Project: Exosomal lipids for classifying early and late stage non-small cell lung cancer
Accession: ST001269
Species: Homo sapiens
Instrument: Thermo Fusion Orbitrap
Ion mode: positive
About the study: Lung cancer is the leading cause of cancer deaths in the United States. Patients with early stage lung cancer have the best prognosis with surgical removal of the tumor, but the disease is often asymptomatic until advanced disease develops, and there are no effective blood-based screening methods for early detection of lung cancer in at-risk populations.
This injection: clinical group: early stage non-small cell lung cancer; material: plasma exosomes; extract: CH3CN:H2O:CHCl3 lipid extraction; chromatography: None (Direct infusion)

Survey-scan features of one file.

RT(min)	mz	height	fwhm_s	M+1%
6.71	300.217	6.9e4	59	-
6.71	356.279	6.3e4	43	-
6.71	309.242	5.6e4	86	-
6.71	328.357	5.5e4	70	-
6.80	288.290	4.1e6	59	17
6.80	239.149	3.9e6	22	9
6.80	388.254	3.8e6	27	17
6.80	300.202	3.8e6	22	11
6.80	338.342	3.8e6	404	-
6.80	344.228	3.7e6	27	14
6.80	244.263	3.5e6	59	14
6.80	432.280	3.1e6	48	18
6.80	529.462	2.6e6	59	37
6.80	256.175	2.5e6	27	9
6.80	368.425	2.4e6	59	28
6.80	476.307	2.2e6	48	21
6.80	316.212	2.2e6	48	18
6.80	682.671	1.5e6	43	49
6.80	520.333	1.3e6	59	23
6.80	786.601	1.2e6	48	-
6.80	316.321	1.2e6	59	16
6.80	286.274	1.2e6	59	14
6.80	272.295	1.2e6	65	17
6.80	283.175	1.2e6	27	10
6.80	217.105	1.1e6	22	-
6.80	327.201	1.1e6	43	11
6.80	724.718	1.0e6	32	48
6.80	564.359	9.4e5	59	21
6.80	578.514	9.3e5	59	41
6.80	261.131	7.7e5	22	-
6.80	655.643	7.7e5	32	21
6.80	850.786	6.5e5	54	-
6.80	669.659	5.9e5	54	14
6.80	472.275	5.5e5	27	18
6.80	548.504	5.2e5	48	35
6.80	516.302	5.0e5	59	20
6.80	608.385	5.0e5	54	33
6.80	473.399	4.9e5	54	25
6.80	304.285	4.9e5	59	18
6.80	560.328	4.8e5	54	30
6.80	604.354	4.6e5	48	23
6.80	258.279	4.4e5	54	-
6.80	371.228	4.4e5	54	-
6.80	564.499	4.2e5	48	37
6.80	428.249	4.1e5	27	-
6.80	752.749	4.1e5	43	56
6.80	314.305	4.1e5	54	-
6.80	228.269	4.0e5	65	-
6.80	590.426	3.8e5	65	37
6.80	202.180	3.8e5	22	-
6.80	546.400	3.6e5	65	-
6.80	337.235	3.4e5	65	-
6.80	599.390	3.4e5	65	29
6.80	583.470	3.1e5	124	-
6.80	606.546	3.0e5	54	36
6.80	384.223	2.7e5	22	-
6.80	764.574	2.6e5	38	-
6.80	277.105	2.6e5	32	-
6.80	666.712	2.5e5	54	49
6.80	648.380	2.5e5	65	-
6.80	612.593	2.4e5	27	-
6.80	694.496	2.3e5	59	43
6.80	302.269	2.2e5	70	-
6.80	852.802	2.1e5	32	-
6.80	780.552	2.1e5	65	44
6.80	750.559	2.1e5	38	-
6.80	878.817	2.0e5	54	-
6.80	599.444	2.0e5	97	44
6.80	766.531	2.0e5	70	38
6.80	282.191	2.0e5	32	-
6.80	692.406	1.9e5	32	-
6.80	505.425	1.9e5	32	-
6.80	330.300	1.9e5	48	-
6.80	825.774	1.8e5	54	-
6.80	652.411	1.8e5	59	-
6.80	346.295	1.8e5	38	-
6.80	670.641	1.8e5	48	-
6.80	533.457	1.7e5	32	-
6.80	386.238	1.7e5	32	-
6.80	675.569	1.7e5	86	43
6.80	593.489	1.7e5	48	-
6.80	474.291	1.7e5	59	-
6.80	212.149	1.7e5	43	-
6.80	269.138	1.7e5	54	-
6.80	430.265	1.7e5	65	-
6.80	417.369	1.6e5	32	-
6.80	369.384	1.6e5	38	-
6.80	635.456	1.6e5	38	-
6.80	402.270	1.5e5	38	-
6.80	497.343	1.5e5	54	-
6.80	638.681	1.5e5	38	-
6.80	291.195	1.4e5	48	-
6.80	360.238	1.4e5	59	-
6.80	823.758	1.4e5	54	-
6.80	813.684	1.4e5	59	-
6.80	342.212	1.4e5	32	-
6.80	804.551	1.4e5	43	-
6.80	698.693	1.3e5	32	-
6.80	358.244	1.3e5	43	-
6.80	191.107	1.3e5	48	-
6.80	415.254	1.3e5	54	-
6.80	518.317	1.3e5	59	-
6.80	446.296	1.3e5	32	-
6.80	304.212	1.3e5	32	-
6.80	462.291	1.3e5	32	-
6.80	374.238	1.3e5	38	-
6.80	391.230	1.3e5	43	-
6.80	295.190	1.2e5	124	-
6.80	703.600	1.2e5	108	-
6.80	271.274	1.2e5	54	-
6.80	336.326	1.2e5	48	-
6.80	340.197	1.2e5	48	-
6.80	608.473	1.2e5	59	-
6.80	200.237	1.2e5	43	-
6.80	207.138	1.2e5	145	-
6.80	689.585	1.1e5	113	-
6.80	230.248	1.1e5	54	-
6.80	562.343	1.1e5	38	-
6.80	418.265	1.1e5	54	-
6.80	797.742	1.1e5	38	-
6.80	460.312	1.1e5	59	-
6.80	416.285	1.1e5	43	-
6.80	780.780	1.1e5	65	-
6.80	284.331	1.1e5	43	-
6.80	440.410	1.0e5	54	-
6.80	299.314	1.0e5	48	-
6.80	820.739	1.0e5	65	-
6.80	808.812	1.0e5	48	-
6.80	698.681	1.0e5	38	-
6.80	898.771	9.8e4	43	-
6.80	274.274	9.8e4	54	-
6.80	717.616	9.7e4	118	-
6.80	592.530	9.6e4	54	-
6.80	880.832	9.6e4	59	-
6.80	223.096	9.6e4	65	-
6.80	416.215	9.4e4	48	-
6.80	873.774	9.4e4	59	-
6.80	372.259	9.4e4	43	-
6.80	374.061	9.3e4	54	-
6.80	644.625	9.1e4	59	-
6.80	504.338	9.1e4	48	-
6.80	353.209	9.0e4	70	-
6.80	1214.253	8.8e4	49	-
6.80	661.553	8.8e4	97	-
6.80	594.509	8.7e4	27	-
6.80	775.596	8.7e4	70	-
6.80	794.796	8.6e4	59	-
6.80	696.438	8.6e4	70	-
6.80	652.500	8.5e4	135	-
6.80	359.204	8.4e4	65	-
6.80	898.786	8.4e4	54	-
6.80	642.603	8.4e4	54	-
6.80	352.160	8.3e4	59	-
6.80	470.296	8.3e4	32	-
6.80	738.647	8.2e4	59	-
6.80	610.650	8.0e4	32	-
6.80	474.327	8.0e4	59	-
6.80	215.125	8.0e4	59	-
6.80	538.432	7.9e4	65	-
6.80	386.326	7.9e4	242	-
6.80	731.632	7.9e4	86	-
6.80	503.410	7.9e4	59	-
6.80	414.321	7.8e4	48	-
6.80	768.708	7.6e4	48	-
6.80	309.206	7.6e4	86	-
6.80	1214.331	7.6e4	48	-
6.80	358.259	7.6e4	54	-
6.80	900.802	7.4e4	118	-
6.80	647.538	7.1e4	81	-
6.80	713.422	7.0e4	59	-
6.80	897.731	6.9e4	124	-
6.89	195.102	2.8e6	48	10
6.89	219.174	2.7e6	172	15
6.89	193.122	2.5e6	118	11
6.89	270.279	1.8e6	65	-
6.89	221.154	1.7e6	65	12
6.89	209.117	6.6e5	54	-
6.89	299.185	3.8e5	43	-
6.89	225.112	3.5e5	54	-
6.89	249.185	3.2e5	65	-
6.89	239.128	3.2e5	48	-
6.89	186.222	3.0e5	32	-
6.89	271.154	2.9e5	54	-
6.89	279.159	2.9e5	124	-
6.89	703.575	2.8e5	65	-
6.89	277.216	2.5e5	59	-
6.89	331.224	2.5e5	59	-
6.89	255.159	2.3e5	54	-
6.89	582.465	2.2e5	43	-
6.89	237.148	2.2e5	48	-
6.89	223.133	2.2e5	43	-
6.89	736.543	2.0e5	59	60
6.89	332.316	2.0e5	59	-
6.89	529.399	2.0e5	65	-
6.89	812.616	1.9e5	75	-
6.89	214.123	1.9e5	48	-
6.89	756.554	1.9e5	59	49
6.89	762.592	1.9e5	70	-
6.89	277.180	1.6e5	318	-
6.89	283.190	1.5e5	43	-
6.89	257.138	1.5e5	59	-
6.89	312.253	1.5e5	43	-
6.89	766.765	1.5e5	54	70
6.89	297.170	1.5e5	48	-
6.89	447.347	1.4e5	75	-
6.89	327.217	1.4e5	65	-
6.89	340.285	1.4e5	43	-
6.89	217.084	1.4e5	48	-
6.89	253.143	1.4e5	54	-
6.89	265.180	1.4e5	54	-
6.89	594.161	1.3e5	43	-
6.89	328.248	1.3e5	54	-
6.89	227.128	1.3e5	124	-
6.89	255.123	1.2e5	43	-
6.89	325.201	1.2e5	54	-
6.89	197.117	1.2e5	38	-
6.89	354.300	1.2e5	38	-
6.89	281.175	1.1e5	70	-
6.89	580.494	1.1e5	48	-
6.89	294.206	1.1e5	323	-
6.89	267.195	1.1e5	65	-
6.89	490.322	1.1e5	32	-
6.89	303.193	1.0e5	48	-
6.89	326.269	1.0e5	54	-
6.89	233.154	1.0e5	59	-
6.89	491.410	9.6e4	65	-
6.89	207.102	9.5e4	38	-
6.89	297.206	9.4e4	59	-
6.89	382.332	9.2e4	38	-
6.89	342.264	8.9e4	43	-
6.89	283.154	8.9e4	108	-
6.89	281.211	8.7e4	43	-
6.89	214.253	8.7e4	48	-
6.89	241.107	8.7e4	38	-
6.89	203.107	8.6e4	54	-
6.89	314.233	8.5e4	43	-
6.89	414.431	8.3e4	59	-
6.89	348.238	8.1e4	59	-
6.89	295.227	7.9e4	161	-
6.89	411.431	7.7e4	59	-
6.89	228.232	7.6e4	59	-
6.89	323.222	7.6e4	43	-
6.89	237.185	7.6e4	43	-
6.89	263.164	7.2e4	70	-
6.89	1214.310	7.2e4	38	-
6.89	279.195	7.2e4	65	-
6.89	244.154	7.0e4	43	-
6.89	755.620	6.8e4	86	-
6.89	313.201	6.8e4	102	-
6.89	249.148	6.5e4	59	-
6.89	199.133	6.5e4	38	-
6.89	696.526	6.5e4	38	-
6.89	274.165	6.3e4	43	-
6.89	370.295	5.9e4	54	-
6.89	367.336	5.9e4	59	-
6.89	728.692	5.8e4	59	-
6.98	723.509	9.7e4	75	-
6.98	459.416	7.2e4	54	-
7.16	1214.239	7.3e4	27	-
7.25	203.086	1.1e6	415	15
7.25	203.081	5.5e5	415	-
7.53	203.085	1.4e5	41	-
7.53	200.062	1.1e3	18	-
7.53	1214.800	6.9e2	70	-
7.62	205.097	1.3e3	82	-
7.62	202.075	8.0e2	23	-
7.62	777.059	7.8e2	18	-
7.62	1214.738	7.6e2	65	-
7.62	190.073	5.5e2	82	-
7.62	959.331	5.1e2	35	-
7.62	345.402	4.9e2	76	-
7.62	187.252	2.4e2	41	-
7.72	202.078	5.1e5	35	-
7.72	190.065	8.0e2	82	-
7.72	1214.110	7.4e2	29	-
7.72	206.109	5.5e2	82	-
7.82	1214.224	1.2e3	41	76
7.82	178.078	4.1e2	82	-
7.82	959.383	4.0e2	23	-
7.92	1214.080	1.8e3	23	-
7.92	1214.071	1.6e3	23	-
7.92	1214.205	1.1e3	65	-
7.92	1214.700	6.5e2	65	-
7.92	345.386	4.4e2	70	-
7.92	959.790	3.1e2	59	-
7.92	642.249	3.0e2	70	-
8.01	202.078	5.0e5	35	0
8.01	1214.059	1.4e3	23	-
8.01	1214.143	1.4e3	35	-
8.01	200.062	1.1e3	41	-
8.01	192.093	7.7e2	82	-
8.01	1585.824	6.0e2	35	-
8.01	777.049	5.4e2	35	-
8.01	776.998	5.1e2	23	-
8.01	345.358	3.6e2	29	-
8.01	203.089	2.8e2	70	-
8.01	777.184	2.6e2	70	-
8.11	203.085	1.4e5	41	18
8.11	201.077	2.9e2	65	-
8.11	459.806	2.9e2	41	-
8.21	202.078	5.1e5	23	0
8.21	204.093	6.7e3	59	-
8.21	1214.774	1.3e3	35	-
8.21	1214.337	9.1e2	29	-
8.21	1585.865	6.5e2	65	-
8.21	959.357	6.4e2	47	-
8.21	777.077	6.3e2	41	-
8.21	345.535	5.3e2	23	-
8.21	460.032	4.6e2	23	-
8.21	777.123	4.5e2	70	-
8.21	216.076	4.1e2	47	-
8.21	777.138	3.9e2	35	-
8.21	345.390	3.8e2	65	-
8.21	459.810	3.7e2	65	-
8.21	198.046	2.8e2	41	-
8.31	202.083	5.6e2	82	-
8.31	218.073	4.6e2	82	-
8.31	345.396	3.0e2	41	-
8.41	1214.265	2.2e3	41	-
8.41	1214.299	1.3e3	41	-
8.41	202.081	9.8e2	59	-
8.41	959.418	8.6e2	29	-
8.41	1214.286	7.0e2	41	137
8.41	459.837	5.8e2	65	-
8.41	459.841	5.2e2	65	-
8.41	345.388	5.0e2	65	-
8.41	459.820	4.7e2	59	-
8.41	459.823	4.6e2	59	-
8.41	777.148	4.5e2	41	-
8.41	1214.684	3.8e2	35	-
8.41	1170.511	3.8e2	82	-
8.41	952.089	2.2e2	47	-
8.50	1214.307	7.7e2	29	-
8.50	1586.017	4.5e2	41	-
8.50	193.101	3.4e2	53	-
8.50	959.831	3.0e2	29	-
8.70	202.078	5.1e5	23	18
8.70	215.073	1.7e3	82	-
8.70	214.065	9.1e2	82	-
9.08	353.136	1.8e6	27	20
9.08	665.272	9.4e5	27	43
9.08	182.190	7.3e5	27	-
9.08	660.317	5.5e5	27	35
9.08	369.110	4.4e5	27	-
9.08	402.228	3.6e5	27	-
9.08	683.283	3.5e5	33	46
9.08	214.253	3.1e5	33	-
9.08	678.328	3.1e5	27	41
9.08	734.569	2.9e5	76	-
9.08	348.181	2.5e5	27	-
9.08	386.186	2.4e5	27	-
9.08	355.105	1.9e5	22	-
9.08	670.639	1.7e5	33	-
9.08	371.147	1.7e5	27	-
9.08	388.183	1.5e5	22	-
9.08	681.246	1.2e5	22	-
9.08	357.102	1.2e5	22	-
9.08	457.219	1.2e5	27	-
9.08	714.364	1.1e5	27	-
9.08	476.395	1.0e5	38	-
9.08	301.198	9.9e4	22	-
9.08	242.284	9.1e4	38	-
9.08	427.378	8.9e4	27	-
9.08	821.742	8.5e4	75	-
9.08	302.269	7.9e4	32	-
9.17	761.588	1.8e6	44	-
9.17	785.588	8.2e5	70	-
9.17	876.801	6.7e5	60	-
9.17	850.786	6.1e5	27	-
9.17	808.585	4.9e5	49	-
9.17	585.428	1.1e5	48	-
9.17	584.473	9.1e4	38	-
9.17	570.436	8.4e4	65	-
9.17	173.449	7.1e4	39	-
9.17	540.535	5.5e4	54	-
9.26	599.444	1.3e5	54	-
9.26	547.403	7.1e4	59	-
9.26	196.126	6.0e4	32	-
9.26	656.619	5.8e4	48	-
9.35	582.465	1.0e5	75	-
9.35	606.546	8.1e4	54	-
9.35	768.708	7.7e4	59	-
9.35	606.406	6.6e4	54	-
9.44	690.588	7.6e4	32	-
9.44	386.238	7.2e4	48	-
9.44	371.358	6.9e4	59	-
9.44	604.566	6.7e4	49	-
9.44	425.286	6.7e4	70	-
9.44	430.301	6.5e4	38	-
9.44	814.624	6.1e4	48	-
9.53	740.740	7.0e4	70	-
9.80	850.786	4.7e5	27	-
9.89	914.822	5.0e4	27	-
10.16	1215.747	6.1e4	48	-
